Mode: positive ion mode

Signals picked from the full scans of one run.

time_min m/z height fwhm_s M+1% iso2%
12.32 686.304 4.1e1 7 - -
12.33 243.887 7.5e1 6 - -
12.33 309.203 5.7e1 8 - -
12.34 397.380 4.5e1 8 - -
12.35 244.953 1.1e2 15 - -
12.35 449.256 5.1e1 7 - -
12.35 605.094 6.3e1 29 - -
12.35 951.411 6.2e1 13 69 -
12.35 269.174 5.1e1 16 - -
12.35 705.277 4.4e1 3 - -
12.35 470.234 3.8e1 3 - -
12.37 261.220 1.8e2 37 - -
12.37 279.159 1.3e2 24 - -
12.37 949.420 1.2e2 31 - -
12.37 140.994 7.3e1 7 - -
12.38 448.254 1.7e2 36 - -
12.38 278.048 4.1e1 10 - -
12.39 337.265 7.1e1 19 - -
12.40 381.083 4.4e1 16 - -
12.41 673.278 1.1e2 15 - -
12.41 641.291 6.6e1 28 - -
12.41 507.169 5.4e1 17 - -
12.41 584.201 4.1e1 19 - -
12.41 219.991 4.9e1 29 - -
12.43 309.208 5.5e1 12 - -
12.43 142.989 4.0e1 3 - -
12.43 294.247 4.0e1 5 - -
12.43 114.958 3.8e1 23 - -
12.44 638.276 1.4e2 28 - -
12.44 640.288 9.5e1 25 - -
12.44 655.281 5.8e1 14 - -
12.45 285.170 1.1e2 27 - -
12.45 243.883 8.2e1 21 - -
12.45 674.286 5.1e1 10 - -
12.45 383.256 4.0e1 9 - -
12.46 657.260 7.5e1 4 - -
12.47 243.886 8.1e1 5 - -
12.47 689.277 8.1e1 9 - -
12.47 142.991 3.7e1 7 - -
12.47 603.099 7.7e1 19 - -
